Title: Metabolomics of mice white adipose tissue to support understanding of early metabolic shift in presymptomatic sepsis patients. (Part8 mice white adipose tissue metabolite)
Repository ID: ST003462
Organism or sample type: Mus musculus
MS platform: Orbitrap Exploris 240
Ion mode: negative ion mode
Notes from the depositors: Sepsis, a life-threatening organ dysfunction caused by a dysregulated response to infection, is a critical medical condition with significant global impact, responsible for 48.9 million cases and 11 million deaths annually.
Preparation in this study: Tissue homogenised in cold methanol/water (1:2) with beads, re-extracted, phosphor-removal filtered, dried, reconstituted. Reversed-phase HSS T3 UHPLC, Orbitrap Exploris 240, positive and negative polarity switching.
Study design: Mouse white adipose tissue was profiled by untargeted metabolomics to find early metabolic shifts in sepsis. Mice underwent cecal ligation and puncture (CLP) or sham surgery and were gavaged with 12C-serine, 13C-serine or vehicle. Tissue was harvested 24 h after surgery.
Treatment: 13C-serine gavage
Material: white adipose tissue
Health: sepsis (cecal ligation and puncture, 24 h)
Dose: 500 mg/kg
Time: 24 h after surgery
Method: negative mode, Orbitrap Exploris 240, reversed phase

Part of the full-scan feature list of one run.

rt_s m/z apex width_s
120 143.884 5.9e4 9
120 228.846 5.2e4 10
120 230.843 4.3e4 9
121 219.863 1.5e5 7
121 187.873 1.5e5 7
121 100.934 1.4e5 4
121 199.899 1.2e5 11
121 129.867 1.2e5 10
121 129.936 1.1e5 7
121 189.870 1.1e5 7
121 153.913 9.5e4 10
121 179.936 9.5e4 27
121 165.844 7.2e4 8
121 133.907 7.2e4 15
121 213.873 7.0e4 10
121 248.904 5.8e4 14
121 275.919 5.7e4 6
121 91.912 5.7e4 11
121 656.715 5.6e4 5
121 293.885 5.5e4 7
121 265.890 5.1e4 10
121 221.947 4.8e4 19
122 336.859 1.5e5 21
122 163.941 1.3e5 29
122 511.793 9.4e4 14
122 326.830 6.5e4 9
122 265.851 5.5e4 10
122 182.897 5.0e4 26
122 169.907 4.4e4 10
122 229.874 2.1e5 14
122 180.900 1.5e5 27
122 257.914 6.4e4 28
122 494.790 5.9e4 14
122 275.880 4.8e4 10
125 174.041 1.3e5 4
125 346.880 2.2e5 6
125 173.962 1.7e5 4
125 233.947 1.2e5 10
125 155.952 7.8e4 4
125 535.829 5.8e4 4
125 143.952 5.6e4 6
125 225.957 4.7e4 4
126 188.949 3.3e5 4
126 229.952 2.9e5 5
126 227.937 2.7e5 4
126 102.949 2.7e5 10
126 268.978 2.6e5 4
126 313.004 2.5e5 4
126 187.978 2.5e5 4
126 144.959 2.4e5 4
126 332.900 1.7e5 5
126 203.014 1.7e5 4
126 376.926 1.4e5 4
126 420.916 1.1e5 5
126 185.962 1.1e5 5
126 221.012 1.1e5 4
126 375.918 1.1e5 4
126 188.921 1.0e5 6
126 87.009 1.0e5 5
126 227.973 9.4e4 4
126 183.947 9.2e4 4
126 92.034 8.7e4 2
126 115.021 8.7e4 6
126 189.957 7.4e4 8
126 304.935 6.7e4 4
126 201.038 6.6e4 4
126 303.936 6.2e4 4
126 242.979 6.1e4 4
126 71.014 5.6e4 4
126 323.007 4.7e4 4
126 390.906 4.6e4 4
127 229.972 1.6e5 5
127 214.897 1.0e5 6
127 306.936 9.6e4 4
127 464.942 9.0e4 4
127 392.886 7.0e4 6
127 267.944 6.4e4 5
127 300.937 5.5e4 4
127 233.972 5.4e4 4
128 377.898 9.9e4 7
128 216.894 4.6e4 6
129 256.911 1.7e5 6
129 259.910 1.6e5 7
129 334.880 1.1e5 8
129 261.910 1.1e5 9
129 264.912 9.2e4 10
129 339.838 8.0e4 7
129 367.869 6.8e4 6
129 234.915 5.4e4 9
129 210.884 4.6e4 6
130 262.909 2.6e5 6
130 260.909 1.7e5 6
130 223.918 1.6e5 11
130 258.909 1.0e5 9
130 187.861 5.2e4 6
130 210.044 4.3e4 3
130 169.899 7.0e4 11
130 369.848 6.2e4 5
130 179.928 5.9e4 12
130 225.915 5.2e4 8
130 171.896 4.8e4 10
131 213.889 2.7e5 12
131 215.886 1.7e5 12
131 256.955 8.1e4 68
131 379.877 6.8e4 6
132 255.822 9.8e4 67
132 217.119 2.6e5 5
133 129.867 6.7e4 5
133 341.984 5.9e4 5
133 352.013 5.4e4 4
135 100.934 2.3e5 3
135 201.957 6.9e4 5
135 405.975 8.3e4 5
138 191.020 1.0e5 7
139 199.805 4.7e4 28
140 195.811 8.5e4 19
141 148.044 2.5e5 4
141 396.012 1.6e5 3
141 293.975 1.6e5 4
141 126.881 1.5e5 10
141 282.937 1.5e5 3
141 272.909 1.3e5 3
141 451.905 1.3e5 3
141 164.836 1.2e5 4
141 283.946 9.5e4 3
141 360.953 9.0e4 3
141 301.982 8.9e4 3
141 274.906 8.7e4 3
141 187.861 8.5e4 6
141 170.833 8.2e4 10
141 248.976 7.7e4 3
141 336.992 7.1e4 3
141 614.838 7.0e4 4
141 326.964 6.7e4 3
141 273.917 6.7e4 3
141 308.885 5.9e4 3
141 168.836 5.9e4 6
141 183.848 5.8e4 6
141 310.882 5.6e4 3
141 442.017 5.6e4 3
141 159.869 5.4e4 9
141 284.934 5.2e4 4
141 290.987 4.7e4 3
141 172.830 4.6e4 7
141 162.839 3.3e5 6
141 155.874 3.3e5 8
141 102.949 2.7e5 4
141 157.872 2.1e5 8
141 170.871 1.4e5 11
141 128.878 1.1e5 7
141 197.808 9.3e4 69
141 134.988 9.1e4 34
141 189.858 5.1e4 7
143 102.934 7.3e4 23
143 252.916 4.8e4 15
143 163.847 1.6e5 16
143 129.936 1.6e5 13
143 161.850 1.6e5 17
143 209.834 1.3e5 17
143 213.873 8.3e4 14
143 143.884 6.9e4 14
143 265.890 6.5e4 14
143 165.844 5.8e4 10
143 228.846 5.3e4 12
144 187.874 1.3e5 16
144 129.867 1.1e5 13
144 293.885 6.9e4 14
144 656.715 5.8e4 13
145 257.043 6.9e4 5
147 147.030 2.3e5 5
147 235.919 8.2e4 4
147 129.019 6.3e4 6
147 245.947 4.4e4 4
149 358.988 1.5e5 5
149 667.079 5.6e4 4
149 666.072 5.2e4 4
149 258.182 4.7e4 4
149 175.942 4.4e4 8
149 102.949 2.5e5 9
149 359.996 1.9e5 4
149 505.926 4.8e4 4
151 257.819 8.4e4 94
152 102.934 7.4e4 6
155 102.949 2.8e5 8
155 123.902 1.2e5 7
157 119.908 7.7e4 3
157 101.934 5.7e4 3
158 252.900 3.1e5 5
158 272.958 2.2e5 4
158 254.897 2.0e5 5
158 288.877 1.4e5 5
158 290.874 1.2e5 5
158 218.939 1.0e5 5
158 298.906 8.1e4 5
158 102.934 7.5e4 10
158 227.960 5.9e4 4
158 300.903 5.3e4 5
158 244.963 4.5e4 5
158 228.968 1.2e5 4
158 217.931 7.3e4 4
158 262.015 6.3e4 4
158 243.062 6.1e4 4
158 373.890 4.4e4 5
161 102.949 3.1e5 5
163 189.871 1.3e5 49
163 165.844 7.4e4 47
163 228.846 6.4e4 48
163 283.856 6.0e4 41
163 230.843 4.5e4 49
164 258.182 1.7e5 5
164 219.845 1.9e5 111
164 123.902 1.6e5 14
167 129.936 3.0e5 8
167 163.847 2.3e5 48
167 161.850 2.2e5 49
167 187.874 2.0e5 79
167 209.834 2.0e5 50
167 219.863 1.9e5 80
167 144.923 1.5e5 5
167 129.867 1.4e5 50
167 123.878 1.0e5 50
167 85.947 9.4e4 5
167 148.879 9.3e4 50
167 119.907 8.9e4 3
167 252.916 7.7e4 80
167 240.872 5.2e4 50
167 101.934 4.8e4 4
167 267.146 4.4e4 5
167 130.936 4.3e4 3
167 226.900 6.7e4 90
168 145.881 6.3e4 80
170 463.794 5.4e4 76
171 297.955 6.1e4 5
172 287.926 9.4e4 4
172 289.923 5.8e4 5
174 102.949 2.8e5 11
174 322.045 2.5e5 5
176 309.856 4.7e4 91
179 263.071 5.0e4 5
180 123.902 1.6e5 14
180 125.899 5.7e4 112
181 68.996 3.3e5 11
183 245.114 2.6e5 5
185 322.003 6.9e4 4
185 332.031 6.5e4 5
185 311.974 5.6e4 5
186 102.949 2.9e5 13
188 179.936 1.4e5 119
188 133.907 1.1e5 41
188 102.934 8.1e4 28
189 123.902 1.4e5 7
192 157.863 4.6e4 41
194 205.936 4.5e4 93
195 322.045 1.1e5 6
195 102.949 3.3e5 5
196 133.907 9.2e4 7
196 498.785 5.2e4 89
197 116.928 3.0e5 100
197 129.936 2.8e5 7
197 123.902 1.6e5 11
197 173.926 1.4e5 3
197 213.873 1.0e5 79
197 119.908 8.6e4 3
197 275.919 7.7e4 90
197 220.909 6.5e4 90
197 101.934 5.3e4 4
198 352.854 7.0e4 79
198 148.919 5.5e4 146
198 155.910 5.3e4 91
199 229.874 2.1e5 111
199 136.863 1.4e5 65
199 326.830 7.3e4 59
199 231.871 7.3e4 110
200 137.036 5.5e4 5
200 308.865 4.9e4 26
200 98.907 4.6e4 53
200 102.949 3.2e5 11
200 155.874 2.3e5 66
200 157.872 1.5e5 72
200 494.790 8.2e4 75
200 387.001 7.8e4 5
200 366.943 7.1e4 6
200 376.972 6.8e4 4
200 288.084 4.6e4 5
202 249.091 6.8e4 5
203 221.842 1.2e5 110
203 275.880 4.3e4 111
204 265.851 4.7e4 100
205 133.907 1.0e5 18
206 100.934 1.9e5 7
206 265.890 9.1e4 28
206 143.884 8.7e4 29
207 192.929 4.4e4 83
209 153.913 1.6e5 91
209 123.902 1.5e5 10
209 244.130 7.4e4 6
210 656.715 1.0e5 68
211 159.869 4.7e4 28
212 203.104 5.2e4 5
212 500.785 4.6e4 25
213 173.093 1.6e5 5
215 169.907 6.9e4 92
217 323.029 1.3e5 7
218 102.933 7.2e4 4
219 129.936 3.0e5 7
219 144.923 1.3e5 6
219 173.926 1.2e5 13
219 133.907 1.0e5 8
219 85.947 7.9e4 9
219 119.908 7.7e4 6
219 210.879 5.8e4 27
219 171.879 4.3e4 26
220 238.875 1.2e5 80
222 102.934 7.6e4 93
222 134.047 4.4e4 7
223 145.941 5.3e4 79
224 453.786 5.7e4 79
224 496.790 5.2e4 77
225 266.917 5.3e4 7
227 244.130 1.4e5 6
227 166.013 1.0e5 5
227 311.944 8.4e4 6
227 266.946 7.3e4 5
227 122.000 6.2e4 4
227 301.915 5.3e4 5
227 329.954 4.3e4 5
228 335.050 2.2e5 5
228 303.913 8.6e4 80
228 264.919 7.5e4 7
228 312.952 7.4e4 6
228 237.933 6.0e4 5
228 124.015 5.8e4 5
228 247.962 5.8e4 5
228 227.905 5.2e4 5
228 281.014 1.1e5 7
231 162.839 2.4e5 8
231 160.842 2.3e5 8
231 360.099 1.9e5 3
231 276.018 1.5e5 4
231 264.981 1.4e5 4
231 342.997 1.2e5 4
231 128.878 1.1e5 7
231 433.949 8.2e4 4
231 596.882 7.7e4 4
231 231.020 7.7e4 4
231 265.989 6.4e4 3
231 254.952 6.4e4 4
231 406.104 6.1e4 3
231 321.015 5.8e4 4
231 389.002 5.6e4 4
231 284.025 4.8e4 4
231 266.978 4.6e4 4
231 474.092 4.5e4 3
231 332.968 4.4e4 4
231 392.945 4.3e4 5
231 421.948 4.3e4 5
231 346.056 8.5e4 6
232 303.893 6.4e4 5
232 313.922 4.9e4 6
233 293.864 4.5e4 4
234 100.934 2.9e5 5
234 119.908 6.3e4 5
237 199.899 1.8e5 91
237 223.902 1.4e5 90
237 133.907 1.1e5 19
237 293.885 1.0e5 8
237 248.904 7.8e4 91
237 242.887 6.4e4 8
237 85.946 6.2e4 7
237 656.715 8.6e4 9
239 155.874 2.0e5 26
240 134.865 3.3e5 26
240 136.863 1.3e5 19
240 304.869 1.9e5 148
240 606.944 1.3e5 6
241 353.060 2.1e5 6
241 399.065 1.3e5 6
241 283.077 1.2e5 6
241 302.063 6.7e4 6
241 343.031 6.3e4 7
241 300.992 5.4e4 6
241 302.989 5.1e4 7
241 213.918 4.5e4 7
242 521.382 3.2e5 3
242 494.218 3.0e5 5
242 331.078 2.7e5 5
242 444.011 2.6e5 5
242 336.235 2.5e5 3
242 370.196 2.0e5 3
242 277.041 1.4e5 6
242 231.054 1.4e5 5
242 448.212 1.3e5 5
242 378.229 1.2e5 3
242 265.015 1.1e5 6
242 189.040 9.4e4 5
242 267.012 7.6e4 6
242 424.235 7.2e4 3
242 298.050 7.0e4 6
242 702.096 6.7e4 5
242 354.068 6.0e4 5
